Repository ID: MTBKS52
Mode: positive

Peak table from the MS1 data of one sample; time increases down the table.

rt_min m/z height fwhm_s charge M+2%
3.00 436.074 2.6e1 3 - -
3.01 110.020 1.2e1 8 - -
3.03 239.144 3.1e1 2 - -
3.03 171.990 1.0e1 4 - -
3.04 299.085 5.3e1 3 1 -
3.04 136.065 2.6e1 4 - -
3.07 206.045 3.0e1 4 - -
3.08 158.005 3.5e1 18 - -
3.08 112.958 1.1e1 6 - -
3.09 147.046 1.6e1 5 - -
3.09 116.076 1.3e1 6 - -
3.10 113.969 6.4e1 83 - -
3.10 169.979 1.1e1 4 - -
3.11 309.141 1.4e1 5 - -
3.12 157.086 2.9e1 3 - -
3.13 130.971 5.7e1 71 - -
3.13 116.073 1.3e1 6 - -
3.14 186.957 2.8e1 7 - -
3.14 117.940 1.0e1 5 - -
3.15 112.024 1.1e1 4 - -
3.19 141.960 3.6e1 5 - -
3.19 112.965 1.2e1 7 - -
3.20 146.063 5.1e1 2 - -
3.20 209.084 2.2e1 3 - -
3.20 186.954 2.0e1 9 - -
3.20 130.011 1.1e1 4 - -
3.20 323.102 1.0e1 4 - -
3.21 484.017 3.5e1 3 - -
3.22 165.058 3.4e1 4 - -
3.22 231.058 3.0e1 3 - -
3.25 237.120 5.3e1 3 - -
3.25 324.096 1.7e1 4 - -
3.25 169.978 1.2e1 5 - -
3.28 111.024 2.2e1 12 - -
3.28 744.149 1.3e1 3 - -
3.29 457.021 1.2e1 3 - -
3.30 128.955 4.5e1 46 - -
3.30 182.965 1.1e1 4 - -
3.31 419.098 5.1e1 3 - -
3.32 158.007 2.8e1 4 - -
3.34 261.136 4.4e1 3 - -
3.34 265.150 3.0e1 3 - -
3.34 568.245 2.9e1 3 - -
3.36 1377.225 1.2e1 2 - -
3.37 369.066 6.5e1 2 - -
3.37 797.071 5.8e1 3 - -
3.37 425.031 4.9e1 4 - -
3.37 828.044 3.8e1 4 - -
3.37 457.023 3.4e1 4 - -
3.37 790.164 1.9e1 3 - -
3.37 387.079 5.8e1 3 - -
3.38 114.097 2.8e1 2 - -
3.38 525.206 1.1e1 5 - -
3.40 599.120 4.8e1 5 - -
3.41 551.887 4.9e1 3 - -
3.41 158.002 2.7e1 7 - -
3.42 102.018 1.4e1 11 - -
3.42 112.959 1.3e1 4 - -
3.43 307.094 5.4e1 3 - -
3.43 186.955 2.5e1 3 - -
3.44 145.052 1.7e1 4 - -
3.44 480.061 1.7e1 4 - -
3.44 127.045 1.5e1 4 - -
3.44 147.048 1.5e1 3 - -
3.44 473.215 1.1e1 3 - -
3.44 112.022 9.8e0 4 - -
3.45 727.153 2.0e1 4 - -
3.47 316.202 3.7e1 3 - -
3.48 227.175 1.8e1 4 - -
3.48 128.956 4.4e1 11 - -
3.48 105.039 2.7e1 5 - -
3.48 111.991 1.1e1 3 - -
3.49 337.038 2.3e1 3 - -
3.50 612.136 3.9e1 2 - -
3.50 374.214 3.6e1 2 - -
3.53 141.961 3.5e1 6 - -
3.53 391.185 3.2e1 3 - -
3.53 158.004 2.5e1 2 - -
3.53 145.035 1.5e1 5 - -
3.54 409.055 5.0e1 4 - -
3.55 195.066 4.8e1 3 - -
3.55 163.100 4.1e1 2 - -
3.56 594.765 3.5e1 3 2 -
3.57 377.160 2.8e1 4 - -
3.57 439.164 2.5e1 3 - -
3.58 598.120 1.1e1 7 - -
3.61 634.016 4.5e1 4 - -
3.61 693.037 1.7e1 6 - -
3.64 437.157 3.0e1 7 - -
3.64 102.021 1.2e1 5 - -
3.64 111.986 1.4e1 7 - -
3.65 728.166 2.5e1 3 - -
3.65 186.959 1.5e1 8 - -
3.65 130.009 1.4e1 5 - -
3.66 565.112 1.9e1 5 - -
3.66 728.153 1.8e1 6 - -
3.66 110.022 1.0e1 3 - -
3.67 111.974 1.4e1 4 - -
3.68 293.104 5.3e1 4 - -
3.70 243.043 6.4e1 5 - -
3.70 743.155 1.6e1 9 - -
3.71 203.973 2.1e1 3 - -
3.72 130.971 4.7e1 13 - -
3.72 255.114 2.5e1 3 - -
3.72 182.962 1.5e1 4 - -
3.73 169.978 1.0e1 3 - -
3.74 110.021 1.0e1 5 - -
3.75 111.024 2.8e1 26 - -
3.76 102.020 1.5e1 7 - -
3.77 408.155 3.3e1 3 - -
3.78 186.953 2.2e1 4 - -
3.79 1193.197 2.0e1 4 - -
3.79 567.136 1.6e1 3 - -
3.79 685.029 1.3e1 3 - -
3.80 634.011 6.3e1 3 - -
3.80 1185.159 3.0e1 7 - -
3.80 1773.262 2.1e1 4 - -
3.80 634.508 1.7e1 5 - -
3.81 1216.111 6.5e1 4 - -
3.81 597.105 6.1e1 4 1 -
3.81 608.573 5.2e1 5 2 -
3.81 1183.182 4.4e1 4 - -
3.81 584.641 4.2e1 3 - -
3.81 1796.175 4.2e1 3 1 -
3.81 1794.207 3.9e1 4 - -
3.81 461.082 2.7e1 3 - -
3.81 614.114 5.5e1 5 - -
3.81 675.040 3.0e1 4 1 -
3.81 925.064 1.9e1 4 - -
3.81 1213.096 1.6e1 5 - -
3.82 680.024 6.4e1 6 - -
3.82 584.536 4.5e1 3 - -
3.82 141.960 2.6e1 6 - -
3.82 924.069 1.5e1 5 2 -
3.83 607.566 6.4e1 5 - -
3.83 130.968 3.9e1 9 - -
3.83 620.070 2.3e1 4 - -
3.84 727.156 5.2e1 2 - -
3.85 338.532 2.8e1 4 - -
3.85 605.068 2.2e1 4 - -
3.85 607.071 2.1e1 5 - -
3.85 339.534 1.5e1 3 - -
3.86 634.029 6.4e1 4 - -
3.86 302.193 2.1e1 4 - -
3.86 601.570 1.0e1 4 - -
3.87 1199.109 5.4e1 3 - -
3.87 603.274 1.7e1 4 - -
3.87 359.212 1.6e1 3 - -
3.87 620.032 1.2e1 4 - -
3.88 1184.133 4.1e1 4 - -
3.88 659.060 2.2e1 3 - -
3.89 592.581 3.7e1 3 - -
3.90 618.022 4.3e1 3 - -
3.90 328.022 2.3e1 3 - -
3.91 163.057 1.5e1 2 - -
3.92 307.091 4.5e1 3 - -
3.92 615.109 4.3e1 4 - -
3.93 666.043 2.8e1 3 - -
3.94 633.089 3.6e1 4 - -
3.97 111.983 1.3e1 4 - -
3.97 263.132 1.3e1 3 - -
3.98 141.963 3.8e1 34 - -
3.98 625.113 1.5e1 6 - -
3.99 130.012 1.8e1 7 - -
4.01 632.255 2.0e1 3 - -
4.01 112.023 1.2e1 4 - -
4.02 209.152 3.7e1 3 - -
4.02 158.004 3.2e1 7 - -
4.02 207.136 2.6e1 3 - -
4.02 177.053 2.1e1 4 - -
4.03 128.957 4.0e1 7 - -
4.03 411.173 1.8e1 3 - -
4.03 574.222 2.5e1 4 - -
4.03 163.058 2.2e1 4 - -
4.03 403.235 1.8e1 3 - -
4.03 102.017 1.5e1 3 - -
4.04 280.021 1.1e1 3 - -
4.06 593.560 1.4e1 4 - -
4.07 1153.164 5.1e1 5 - -
4.07 1152.185 4.5e1 3 - -
4.07 603.070 4.2e1 4 - -
4.07 1717.282 2.5e1 3 - -
4.08 1746.205 6.0e1 3 - -
4.08 727.151 5.9e1 3 - -
4.08 1153.188 5.2e1 4 - -
4.08 588.100 3.9e1 4 - -
4.08 1187.109 2.7e1 3 - -
4.08 1168.142 1.4e1 4 - -
4.08 310.031 1.4e1 6 - -
4.08 591.575 6.5e1 5 - -
4.08 1186.132 3.9e1 3 - -
4.08 708.006 2.6e1 2 - -
4.08 662.029 1.2e1 3 - -
4.09 660.037 2.1e1 3 - -
4.10 1577.246 5.1e1 2 1 -
4.10 667.034 2.3e1 6 - -
4.11 1035.142 2.8e1 3 - -
4.12 951.046 4.6e1 2 - -
4.12 533.558 2.0e1 3 - -
4.14 128.954 2.7e1 6 - -
4.15 565.835 4.4e1 4 - -
4.15 1152.185 4.3e1 3 - -
4.15 330.538 3.4e1 3 - -
4.15 1167.194 2.4e1 5 - -
4.15 636.044 1.5e1 5 - -
4.16 664.030 5.8e1 6 - -
4.16 591.575 4.1e1 4 - -
4.16 319.175 2.9e1 4 - -
4.16 659.052 2.8e1 3 - -
4.16 620.036 2.4e1 7 - -
4.17 665.027 4.2e1 4 - -
4.17 1187.122 2.9e1 4 - -
4.17 310.026 2.0e1 7 - -
4.19 971.130 3.1e1 2 - -
4.19 701.320 2.3e1 4 - -
4.19 970.118 1.8e1 5 - -
4.19 130.010 1.0e1 3 - -
4.19 700.331 5.8e1 4 - -
4.19 535.121 3.3e1 4 - -
4.19 111.022 2.6e1 11 - -
4.19 550.125 2.2e1 4 - -
4.20 581.113 3.5e1 4 - -
4.21 141.963 3.4e1 16 - -
4.22 757.165 3.4e1 6 - -
4.22 1080.085 2.2e1 3 - -
4.23 516.012 2.3e1 3 - -
4.24 485.082 4.2e1 3 - -
4.24 495.080 3.3e1 3 - -
4.24 947.144 2.9e1 3 - -
4.24 501.045 1.8e1 3 - -
4.24 112.023 1.2e1 11 - -
4.26 611.121 2.8e1 3 - -
4.26 757.152 2.7e1 3 - -
4.27 339.056 3.3e1 4 - -
4.29 633.071 5.1e1 5 - -
4.29 529.015 3.8e1 4 - -
4.29 1839.208 2.4e1 3 - -
4.29 111.027 2.2e1 6 - -
4.29 648.533 2.1e1 3 - -
4.29 1246.166 1.8e1 2 - -
4.30 1061.427 3.3e1 3 - -
4.30 694.032 1.7e1 5 - -
4.30 604.202 1.0e1 3 - -
4.30 479.086 5.7e1 3 - -
4.30 435.202 1.7e1 4 - -
4.30 111.984 1.1e1 3 - -
4.34 130.971 5.0e1 6 - -
4.34 158.004 2.9e1 8 - -
4.34 102.023 1.4e1 8 - -
4.35 128.958 3.8e1 4 - -
4.35 482.203 2.5e1 4 - -
4.35 130.968 4.2e1 10 - -
4.35 608.928 2.9e1 4 - -
4.37 379.043 3.0e1 3 - -
4.37 111.023 2.3e1 5 - -
4.37 102.018 1.1e1 4 - -
4.37 130.007 1.0e1 6 - -
4.38 327.147 5.1e1 3 - -
4.38 567.134 4.7e1 4 - -
4.38 472.006 4.7e1 2 - -
4.38 163.060 1.0e1 3 - -
4.38 145.934 1.0e1 7 - -
4.39 427.010 5.4e1 2 - -
4.39 547.175 1.6e1 3 - -
4.40 772.148 3.4e1 5 - -
4.40 578.111 3.0e1 4 - -
4.41 1051.115 2.8e1 2 - -
4.41 811.076 2.0e1 3 - -
4.41 207.133 1.5e1 3 - -
4.41 225.147 2.3e1 3 - -
4.42 841.054 2.1e1 2 - -
4.42 768.004 1.5e1 3 - -
4.45 155.035 2.5e1 3 - -
4.45 115.970 1.4e1 4 - -
4.46 804.366 3.6e1 5 - -
4.46 451.117 2.4e1 3 - -
4.48 102.020 1.3e1 3 - -
4.49 271.073 1.1e1 6 - -
4.50 771.163 6.4e1 4 - -
4.51 801.163 5.3e1 4 - -
4.51 737.690 2.7e1 4 - -
4.51 111.992 1.6e1 3 - -
4.51 114.977 1.2e1 5 - -
4.52 515.209 3.4e1 2 - -
4.52 851.188 2.6e1 4 - -
4.52 127.043 1.8e1 6 - -
4.52 597.129 2.6e1 6 - -
4.52 112.966 1.1e1 7 - -
4.53 186.958 2.8e1 7 - -
4.53 163.064 1.1e1 3 - -
4.55 455.065 3.6e1 4 - -
4.56 279.158 4.4e1 5 - -
4.57 111.024 3.4e1 17 - -
4.57 141.962 3.1e1 14 - -
4.57 758.151 4.2e1 3 - -
4.57 158.006 3.9e1 9 - -
4.57 423.108 2.5e1 4 - -
4.57 313.062 1.5e1 5 - -
4.58 394.180 2.1e1 3 - -
4.58 639.139 1.3e1 3 - -
4.58 115.971 1.2e1 6 - -
4.58 112.019 1.2e1 4 - -
4.59 597.145 1.8e1 4 - -
4.59 143.125 1.2e1 4 - -
4.62 114.974 1.1e1 5 - -
4.63 186.955 2.8e1 6 - -
4.63 107.075 1.7e1 4 - -
4.63 102.019 1.1e1 5 - -
4.63 145.935 1.0e1 5 - -
4.64 130.971 5.4e1 16 - -
4.64 193.089 2.0e1 3 - -
4.64 130.014 1.6e1 12 - -
4.68 503.026 1.5e1 4 - -
4.69 502.010 2.7e1 3 - -
4.69 393.070 1.5e1 6 - -
4.70 500.010 6.1e1 4 - -
4.70 542.017 2.0e1 4 - -
4.70 412.090 1.8e1 3 - -
4.70 271.530 1.4e1 5 - -
4.71 962.075 6.1e1 3 - -
4.71 448.781 3.9e1 4 - -
4.71 932.159 3.5e1 3 - -
4.71 951.107 2.4e1 4 - -
4.74 110.022 1.1e1 7 - -
4.75 331.068 4.2e1 4 - -
4.75 625.141 2.3e1 5 - -
4.75 112.022 1.3e1 14 - -
4.76 128.957 4.8e1 27 - -
4.76 699.017 4.5e1 3 - -
4.76 102.024 1.2e1 7 - -
4.77 111.989 1.9e1 4 - -
4.77 115.971 1.2e1 7 - -
4.78 111.024 3.7e1 6 - -
4.79 130.973 5.6e1 8 - -
4.79 625.153 2.1e1 4 - -
4.79 110.022 1.1e1 7 - -
4.80 158.004 3.1e1 8 - -
4.82 141.964 3.9e1 23 - -
4.85 177.048 2.6e1 4 - -
4.85 357.074 2.2e1 5 - -
4.85 461.115 3.4e1 2 - -
4.85 1462.267 2.5e1 3 - -
4.86 860.049 4.1e1 3 - -
4.87 1266.254 5.3e1 4 - -
4.87 547.030 2.0e1 3 - -
4.88 1755.310 6.5e1 3 1 -
4.88 331.503 6.1e1 3 - -
4.88 763.125 1.6e1 4 - -
4.90 774.508 4.2e1 3 - -
4.90 525.101 3.1e1 4 - -
4.90 1038.099 1.1e1 4 - -
4.90 385.105 5.5e1 4 - -
4.90 177.058 2.9e1 5 - -
4.90 327.144 2.4e1 3 - -
4.90 648.029 1.8e1 7 - -
4.91 656.143 6.3e1 5 - -
4.91 509.102 3.5e1 4 - -
4.91 596.142 3.0e1 4 - -
4.91 169.977 1.5e1 3 - -
4.91 510.099 1.3e1 3 - -
4.91 729.466 1.0e1 3 - -
4.93 451.099 1.2e1 4 - -
4.94 447.103 2.8e1 4 - -
4.94 141.958 2.4e1 6 - -
4.94 115.974 1.2e1 5 - -
4.96 596.123 2.5e1 7 - -
4.96 110.024 1.5e1 11 - -
4.96 453.208 1.1e1 3 - -
4.97 115.968 1.3e1 7 - -
4.98 111.993 1.5e1 4 - -
4.99 672.147 4.6e1 2 - -
4.99 141.963 3.5e1 7 - -
4.99 100.516 1.2e1 5 - -
5.00 158.006 3.1e1 12 - -
5.00 447.112 2.5e1 4 - -
5.02 112.022 1.5e1 7 - -
5.02 650.191 1.3e1 3 - -
5.03 531.128 2.0e1 4 - -
5.03 173.117 1.5e1 2 - -
5.04 805.272 1.3e1 3 - -
5.04 102.017 1.3e1 14 - -
5.05 611.154 3.9e1 4 - -
5.06 559.151 1.4e1 4 - -
5.08 451.111 1.9e1 7 - -
5.10 654.135 5.6e1 5 - -
5.11 271.073 5.2e1 3 - -
5.11 589.074 4.8e1 4 - -
5.11 103.045 4.7e1 3 - -
5.12 552.228 2.1e1 6 - -
5.13 110.020 1.5e1 14 - -
5.13 115.969 1.1e1 5 - -
5.16 111.990 1.7e1 13 - -
5.16 182.962 1.2e1 5 - -
5.16 145.928 1.1e1 4 - -
5.17 139.993 9.8e0 5 - -
5.19 578.086 4.8e1 3 - -
5.20 535.080 6.4e1 5 - -
5.20 937.190 4.6e1 4 - -
5.20 477.266 3.7e1 2 - -
5.20 127.043 1.9e1 2 - -
